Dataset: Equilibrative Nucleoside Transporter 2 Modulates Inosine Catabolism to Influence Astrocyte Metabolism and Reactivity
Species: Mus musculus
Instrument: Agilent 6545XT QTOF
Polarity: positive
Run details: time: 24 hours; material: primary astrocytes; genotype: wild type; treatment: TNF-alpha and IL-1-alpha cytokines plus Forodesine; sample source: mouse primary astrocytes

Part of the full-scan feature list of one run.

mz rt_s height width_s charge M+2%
224.128 86 3.3e3 37 - -
255.181 86 6.2e4 5 1 1
386.084 86 3.1e4 5 1 5
181.108 86 1.0e4 6 1 -
155.117 87 1.7e3 6 - -
81.045 88 1.1e4 7 - -
314.992 88 9.8e3 5 1 10
346.034 88 8.9e3 5 1 10
257.971 88 2.2e3 5 - -
167.093 89 2.3e5 6 1 -
139.097 89 8.1e3 7 1 -
122.072 89 3.0e3 8 - -
283.949 89 1.9e3 5 - -
368.015 89 3.3e3 5 1 11
86.060 89 1.6e3 25 - -
132.012 92 2.7e4 7 1 3
284.994 92 2.5e3 7 - -
150.112 95 1.8e3 10 - -
126.055 97 2.8e3 9 - -
84.045 97 1.8e3 12 - -
86.096 97 1.6e3 36 - -
125.071 97 1.7e4 9 1 -
82.065 98 2.1e3 10 - -
143.081 98 2.3e4 9 1 -
108.044 99 2.9e3 9 - -
150.055 100 2.4e3 12 - -
144.927 100 1.9e3 20 - -
109.051 101 4.4e3 9 - -
136.063 102 1.1e6 9 1 -
119.035 102 3.1e4 8 1 -
92.024 103 3.0e3 9 - -
260.185 104 2.4e3 11 1 -
94.040 104 1.7e3 11 - -
178.134 104 1.6e3 7 - -
128.953 105 2.4e3 19 - -
58.065 106 2.7e3 12 - -
138.066 106 2.5e3 18 - -
116.107 107 6.0e3 11 - -
99.081 107 3.1e3 11 - -
196.082 107 2.1e3 9 - -
150.112 107 1.6e3 10 - -
269.106 107 2.3e3 12 - -
268.103 109 2.5e4 11 - -
72.081 110 5.8e3 27 1 -
127.123 110 2.5e3 29 - -
215.223 110 2.6e4 4 1 -
146.165 110 2.1e4 26 1 -
84.081 110 2.0e4 27 1 -
158.165 110 1.6e4 26 1 -
203.223 110 9.7e3 26 1 -
89.108 110 5.8e3 27 - -
112.112 110 4.1e3 28 - -
141.138 110 2.6e3 24 - -
114.067 111 4.9e5 10 1 -
129.138 111 1.2e4 26 1 -
227.223 111 1.1e4 27 1 -
98.096 111 3.5e3 27 1 -
115.123 111 1.9e3 25 - -
121.040 111 8.2e3 11 - -
159.028 112 5.9e3 4 - -
112.051 112 2.9e3 10 - -
118.086 112 2.5e3 36 - -
226.082 112 1.9e3 9 - -
246.170 113 1.9e3 5 - -
231.080 113 1.6e3 4 - -
137.046 113 3.7e5 3 1 -
110.035 113 3.8e3 3 - -
127.073 113 2.4e3 3 - -
201.087 114 1.8e3 4 - -
200.047 114 3.0e4 2 1 21
154.042 114 1.5e4 2 1 22
119.072 114 1.7e3 2 - -
52.087 121 1.7e3 13 - -
179.040 124 5.5e3 13 - -
88.064 124 3.4e3 12 - -
105.090 124 2.6e3 14 - -
177.043 125 5.8e3 13 - -
283.049 125 1.8e3 12 - -
285.046 125 3.3e3 13 - -
340.047 125 1.9e3 15 - -
338.049 126 2.6e3 15 - -
287.044 126 2.0e3 14 - -
232.043 126 1.8e3 14 - -
136.062 127 3.1e3 11 - -
183.996 127 1.6e3 5 - -
112.051 128 2.6e3 5 - -
149.023 128 1.7e3 11 - -
97.065 129 1.8e3 44 - -
83.060 131 1.8e3 45 - -
217.064 132 1.5e5 4 1 2
186.022 132 2.3e4 4 1 4
114.037 132 1.4e4 5 1 4
126.001 132 1.9e3 4 - -
203.049 132 9.5e4 4 1 2
100.021 132 2.8e4 5 1 4
146.027 132 1.5e4 5 1 4
201.087 132 1.4e4 5 1 -
172.006 132 9.6e3 5 1 5
99.055 132 9.1e3 5 1 -
185.038 132 5.1e3 5 - -
